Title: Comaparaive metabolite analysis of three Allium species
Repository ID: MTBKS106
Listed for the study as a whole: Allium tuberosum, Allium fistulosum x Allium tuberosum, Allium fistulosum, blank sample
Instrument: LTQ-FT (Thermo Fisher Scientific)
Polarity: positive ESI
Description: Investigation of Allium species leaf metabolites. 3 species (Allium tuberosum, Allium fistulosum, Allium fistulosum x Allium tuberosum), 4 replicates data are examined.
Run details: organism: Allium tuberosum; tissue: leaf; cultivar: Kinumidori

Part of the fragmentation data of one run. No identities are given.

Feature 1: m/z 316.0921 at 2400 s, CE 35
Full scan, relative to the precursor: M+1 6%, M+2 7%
# mz	I(rel)
224.0121	448
261.0411	747
273.0310	425
274.8987	219
279.1873	180
284.2548	160
288.3252	246
298.2940	999
299.3049	241
306.8457	381

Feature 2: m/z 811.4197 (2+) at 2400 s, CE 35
# mz	I(rel)
666.0822	124
680.1138	473
681.0214	108
722.6795	123
736.6194	999
737.5035	241
788.1431	179
793.2477	84
1164.5557	174
1165.5581	100

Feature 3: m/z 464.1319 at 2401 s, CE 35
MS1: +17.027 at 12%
# mz	I(rel)
195.0156	417
209.2272	187
210.9926	180
358.0988	145
396.0669	135
418.3142	265
423.1733	198
445.3308	999
446.3971	653
448.8830	348

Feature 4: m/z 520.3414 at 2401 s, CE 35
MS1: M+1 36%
# mz	I(rel)
184.0804	341
281.0715	64
282.1342	68
502.3615	999
503.9451	94

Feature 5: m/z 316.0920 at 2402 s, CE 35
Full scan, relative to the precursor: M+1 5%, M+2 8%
# mz	I(rel)
133.1287	86
223.0185	100
261.0668	492
269.2206	93
273.1187	195
274.7241	157
288.1786	84
298.2721	999
299.3278	93
308.3068	134

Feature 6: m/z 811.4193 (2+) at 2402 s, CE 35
# mz	I(rel)
666.0280	125
680.0944	446
680.9945	93
722.6194	110
736.6171	999
737.4723	177
788.0901	172
1164.5286	142
1165.5852	94
1221.5759	74

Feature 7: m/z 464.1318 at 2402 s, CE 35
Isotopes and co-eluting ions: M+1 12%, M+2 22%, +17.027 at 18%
# mz	I(rel)
194.0700	457
195.0805	548
209.0551	545
323.6587	658
376.9370	246
423.3689	475
445.2534	999
446.2765	628
448.2008	371
454.5012	279

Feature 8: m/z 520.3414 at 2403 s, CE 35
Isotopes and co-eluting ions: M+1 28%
# mz	I(rel)
184.1257	319
281.0555	86
282.1530	99
502.3323	999
503.8818	134

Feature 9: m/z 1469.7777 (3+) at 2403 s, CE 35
# mz	I(rel)
940.4391	116
1151.3909	253
1260.1831	67
1327.4282	467
1349.8634	288
1404.7156	328
1437.1503	867
1438.8751	999
1442.5753	199
1581.8992	141

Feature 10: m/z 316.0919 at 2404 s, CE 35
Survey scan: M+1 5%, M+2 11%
# mz	I(rel)
224.1286	125
261.0577	294
270.2599	57
273.2659	128
275.1740	46
280.1658	100
288.3584	89
289.0646	59
298.0181	999
308.6971	67

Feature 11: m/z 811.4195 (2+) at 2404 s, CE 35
# mz	I(rel)
680.0982	796
722.6216	204
736.3654	975
737.0546	999
787.7965	187
788.5476	165
793.1412	133
1065.5105	133
1164.5081	320
1165.5985	192

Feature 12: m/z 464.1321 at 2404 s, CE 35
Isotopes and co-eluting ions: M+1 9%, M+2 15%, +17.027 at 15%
# mz	I(rel)
211.1357	630
282.9661	273
295.8015	327
329.3605	262
372.4541	357
445.3026	866
446.1967	999
448.7899	242
451.1343	299
460.9855	237

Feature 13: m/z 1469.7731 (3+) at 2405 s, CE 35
# mz	I(rel)
657.0273	412
687.4014	635
1205.2754	999
1209.2820	657
1434.3805	345
1452.4130	695

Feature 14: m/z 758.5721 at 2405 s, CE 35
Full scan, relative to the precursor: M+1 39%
# mz	I(rel)
426.9677	122
428.1006	117
429.0644	172
441.9551	177
443.2380	279
444.1108	400
516.1044	471
517.1442	409
518.1118	999
740.1125	458

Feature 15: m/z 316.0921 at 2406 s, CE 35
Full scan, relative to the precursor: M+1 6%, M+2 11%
# mz	I(rel)
224.1550	175
261.0289	161
273.0963	65
274.8254	254
280.2020	103
283.8636	67
288.1274	107
297.9490	999
298.7521	47
307.1521	80

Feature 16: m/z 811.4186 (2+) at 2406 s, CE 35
# mz	I(rel)
666.1076	93
680.1203	517
681.0472	115
723.1263	95
736.5980	999
737.4904	195
788.1408	208
793.1603	74
1164.5867	153
1165.5792	105

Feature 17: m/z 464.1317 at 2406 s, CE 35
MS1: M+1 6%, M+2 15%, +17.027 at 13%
# mz	I(rel)
195.0694	999
207.9786	356
209.1483	794
278.1545	207
422.9955	233
432.3080	215
436.7881	213
446.2639	490
449.1507	229
455.2280	247

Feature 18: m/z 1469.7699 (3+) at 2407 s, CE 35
# mz	I(rel)
590.9321	604
838.3303	282
848.6606	949
1098.5206	330
1193.4939	304
1852.5632	993
1899.9540	999

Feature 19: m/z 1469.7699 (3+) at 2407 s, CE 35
# mz	I(rel)
734.3777	999
1287.7429	701

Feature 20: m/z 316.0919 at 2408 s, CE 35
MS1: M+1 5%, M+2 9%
# mz	I(rel)
204.1454	66
224.2502	55
261.0583	222
270.0857	71
274.8467	62
288.3260	141
298.1055	999
301.0600	60
307.1644	133
308.8069	60

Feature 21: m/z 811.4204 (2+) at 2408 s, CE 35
# mz	I(rel)
666.1226	137
680.1025	473
680.9687	78
722.6131	128
736.5887	999
737.4730	197
788.0800	173
1164.6123	168
1165.6349	88
1221.5223	73

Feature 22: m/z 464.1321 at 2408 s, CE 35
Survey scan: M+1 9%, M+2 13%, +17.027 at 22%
# mz	I(rel)
194.1581	568
195.1378	999
209.1565	592
210.9662	438
227.2799	334
410.6700	302
436.4286	293
445.3207	848
446.3956	392
447.8835	317

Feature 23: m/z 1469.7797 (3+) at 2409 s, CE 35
# mz	I(rel)
1104.3257	390
1229.6484	213
1442.5353	999

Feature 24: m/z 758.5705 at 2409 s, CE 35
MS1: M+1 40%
# mz	I(rel)
429.1358	141
441.9893	368
442.9216	126
443.9341	370
496.3213	93
502.4431	140
516.0281	433
517.1324	459
518.0922	999
740.0605	640

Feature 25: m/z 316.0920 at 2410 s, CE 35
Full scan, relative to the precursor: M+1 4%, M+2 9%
# mz	I(rel)
132.9877	170
244.1784	141
259.2404	250
261.1185	676
279.0671	246
280.1515	229
297.7278	862
298.3737	999
307.0492	273
308.1913	439

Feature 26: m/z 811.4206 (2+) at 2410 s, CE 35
# mz	I(rel)
665.8206	69
666.6095	86
680.0751	445
681.0236	88
722.5984	148
736.5912	999
737.5235	182
788.1307	202
1164.5470	186
1165.5938	115

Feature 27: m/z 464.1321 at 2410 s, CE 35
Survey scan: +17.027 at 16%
# mz	I(rel)
195.1386	611
209.0035	587
211.1660	191
418.4796	371
422.1713	286
423.2544	220
445.4531	999
446.3719	198
448.4924	223
455.0423	266

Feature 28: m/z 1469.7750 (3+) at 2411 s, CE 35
# mz	I(rel)
811.4989	628
1059.2579	226
1235.2520	999
1355.7490	224
1438.2684	630
1623.9471	993

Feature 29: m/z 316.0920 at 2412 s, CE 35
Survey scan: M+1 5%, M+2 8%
# mz	I(rel)
176.9664	52
223.9328	170
251.2291	171
259.2147	80
260.9422	237
273.1792	121
285.2220	58
295.1142	103
297.9992	999
307.2760	75

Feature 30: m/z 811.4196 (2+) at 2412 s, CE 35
# mz	I(rel)
679.8143	435
680.5184	553
722.7031	181
736.3694	999
737.0508	889
788.1757	233
793.2608	150
1065.4385	141
1164.5737	297
1165.5920	151

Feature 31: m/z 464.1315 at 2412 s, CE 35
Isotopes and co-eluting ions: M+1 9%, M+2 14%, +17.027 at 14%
# mz	I(rel)
192.8641	198
194.0496	345
195.0866	405
209.1030	559
417.2090	314
434.4938	220
435.6958	218
445.2668	489
446.2073	999
454.3323	212

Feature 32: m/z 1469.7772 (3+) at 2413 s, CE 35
# mz	I(rel)
636.2525	379
842.1422	613
853.3842	775
1301.2975	999
1452.7970	132

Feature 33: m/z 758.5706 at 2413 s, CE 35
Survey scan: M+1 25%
# mz	I(rel)
427.2173	280
429.0298	182
441.9313	272
444.0369	401
478.4203	111
502.3001	223
516.1149	410
517.1253	486
518.1271	999
740.0635	491

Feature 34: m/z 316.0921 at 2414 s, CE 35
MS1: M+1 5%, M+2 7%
# mz	I(rel)
223.1999	127
224.0540	201
250.1690	130
251.2668	245
260.1393	195
261.0127	289
273.1510	148
287.2338	160
288.3114	282
298.2469	999

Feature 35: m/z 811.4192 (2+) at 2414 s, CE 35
# mz	I(rel)
666.5548	77
680.1088	443
681.0173	95
722.3820	69
736.5976	999
737.4853	185
788.1484	180
1065.5051	70
1164.5471	149
1165.5845	104

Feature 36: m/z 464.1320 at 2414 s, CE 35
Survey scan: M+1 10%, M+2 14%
# mz	I(rel)
193.1161	592
195.0429	999
209.1063	495
281.2122	301
383.0084	320
420.9709	347
422.0571	438
445.2738	765
446.2747	824
449.0490	341

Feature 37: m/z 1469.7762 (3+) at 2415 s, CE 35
# mz	I(rel)
754.7578	978
1442.6421	999

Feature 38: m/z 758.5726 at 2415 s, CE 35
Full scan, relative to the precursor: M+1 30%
# mz	I(rel)
427.9967	80
429.1763	149
442.0099	224
443.0641	197
443.9614	321
502.3799	79
515.9250	323
516.9571	307
518.0768	999
740.0219	481

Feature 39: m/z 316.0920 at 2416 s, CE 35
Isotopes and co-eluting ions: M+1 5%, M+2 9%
# mz	I(rel)
224.1462	235
251.1589	138
256.2000	179
261.0348	519
272.9262	191
288.0898	198
297.3642	330
298.1951	999
307.2694	125
308.2658	132

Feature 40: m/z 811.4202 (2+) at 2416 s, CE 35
# mz	I(rel)
666.0829	129
680.1639	484
681.1517	85
722.7211	126
736.6081	999
737.4953	200
788.1499	185
1164.5183	174
1165.5487	90
1221.6472	81

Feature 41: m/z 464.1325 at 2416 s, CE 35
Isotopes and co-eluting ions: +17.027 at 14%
# mz	I(rel)
192.9698	443
195.1244	506
208.1681	242
316.3235	210
342.3024	228
445.3435	999
446.2014	581
447.7416	182
449.0723	164
457.5406	152

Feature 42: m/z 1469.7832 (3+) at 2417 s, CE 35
# mz	I(rel)
919.4136	517
1079.6428	464
1201.6499	340
1263.6775	178
1425.8717	528
1433.6520	163
1434.8035	392
1579.8435	302
1678.4253	999
1810.9519	538

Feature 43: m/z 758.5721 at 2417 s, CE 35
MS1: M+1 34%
# mz	I(rel)
427.0154	156
428.1270	114
429.1017	216
442.0171	410
443.0005	211
444.0074	571
516.0374	616
517.1292	530
518.0889	999
740.0201	395

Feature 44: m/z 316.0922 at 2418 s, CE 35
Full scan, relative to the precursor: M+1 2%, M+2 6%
# mz	I(rel)
218.8504	61
224.1411	175
250.1962	95
261.0104	226
275.1829	154
279.0426	131
287.2940	76
288.3022	187
298.1829	999
306.8458	74

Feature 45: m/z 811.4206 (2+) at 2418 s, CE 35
# mz	I(rel)
666.1512	137
680.1313	519
680.8903	81
722.6625	129
736.6253	999
737.4052	159
787.8356	95
788.7606	127
1164.5405	171
1165.5551	100

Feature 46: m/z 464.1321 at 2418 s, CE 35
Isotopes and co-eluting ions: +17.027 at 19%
# mz	I(rel)
194.0774	392
195.1450	424
209.0837	487
308.0812	271
418.3322	302
420.2014	280
428.3735	307
436.2811	311
445.2587	999
446.2975	687

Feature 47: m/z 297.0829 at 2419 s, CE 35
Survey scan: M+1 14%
# mz	I(rel)
281.0794	999

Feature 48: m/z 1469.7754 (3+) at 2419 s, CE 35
# mz	I(rel)
1104.0461	301
1318.6621	554
1345.3391	926
1442.3658	999
1469.7701	472

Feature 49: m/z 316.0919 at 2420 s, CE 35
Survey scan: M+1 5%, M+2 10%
# mz	I(rel)
224.1416	264
250.0493	87
260.9332	388
272.8743	326
274.9637	141
280.2458	78
288.3256	123
298.1514	999
307.1745	342
308.2572	202

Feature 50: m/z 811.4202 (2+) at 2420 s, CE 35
# mz	I(rel)
665.7507	129
666.5995	146
680.1270	813
681.0732	135
722.3848	146
736.3263	869
737.0429	999
788.1013	273
1164.5898	246
1165.5671	168

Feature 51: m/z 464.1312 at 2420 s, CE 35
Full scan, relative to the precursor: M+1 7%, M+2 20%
# mz	I(rel)
194.1281	290
195.1207	999
208.8491	534
371.2997	254
417.7954	280
422.9726	257
427.3529	354
445.3313	676
446.4612	681
449.0841	294

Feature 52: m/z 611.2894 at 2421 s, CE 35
# mz	I(rel)
195.0925	147
366.2108	126
397.2610	447
398.2181	947
399.3217	187
437.1760	154
448.2150	477
449.1968	999
450.2040	201
578.2079	331

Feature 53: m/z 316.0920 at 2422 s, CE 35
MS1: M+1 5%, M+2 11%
# mz	I(rel)
190.1339	76
214.0614	60
224.0689	214
258.1303	63
260.9452	296
283.3276	64
285.2594	70
297.2491	183
298.1481	999
307.2607	117

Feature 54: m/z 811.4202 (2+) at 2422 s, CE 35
# mz	I(rel)
666.1038	132
680.0544	446
680.8942	72
722.5861	106
736.6298	999
737.5749	126
788.1592	180
1065.5197	83
1164.5696	156
1165.5526	87

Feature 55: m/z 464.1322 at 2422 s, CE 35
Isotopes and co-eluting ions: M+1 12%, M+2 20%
# mz	I(rel)
193.2222	515
194.0473	358
195.1087	539
389.1397	296
394.7036	489
425.1957	259
436.3908	272
445.3407	999
446.2785	722
448.7203	516

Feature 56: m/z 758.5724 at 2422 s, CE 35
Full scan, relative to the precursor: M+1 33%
# mz	I(rel)
427.1191	138
429.1020	146
441.9351	336
442.9017	125
443.9586	318
502.2049	145
516.0271	361
517.1235	282
518.0696	999
740.0436	363

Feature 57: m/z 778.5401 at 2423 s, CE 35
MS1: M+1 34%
# mz	I(rel)
500.4587	914
518.2883	319
554.4172	334
615.5806	297
738.8768	304
754.3362	342
759.8132	999
760.6129	567
761.3806	587
766.7162	319

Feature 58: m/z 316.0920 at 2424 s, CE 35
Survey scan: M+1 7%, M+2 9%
# mz	I(rel)
199.2346	77
224.1706	162
261.0109	375
272.8569	146
275.0455	179
280.2000	121
289.1860	70
295.7608	158
298.1834	999
308.7479	69

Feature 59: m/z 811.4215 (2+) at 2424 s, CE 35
# mz	I(rel)
666.1442	134
680.1071	438
736.6249	999
737.5303	137
787.8793	115
788.5848	130
801.6885	74
1065.5076	79
1164.5555	155
1165.5702	81

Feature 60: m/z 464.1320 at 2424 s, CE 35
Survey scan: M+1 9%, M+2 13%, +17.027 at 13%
# mz	I(rel)
193.0556	188
194.7766	999
208.1862	189
209.0771	356
211.0223	287
390.7934	223
420.6612	207
445.4120	451
446.2448	657
448.9926	220
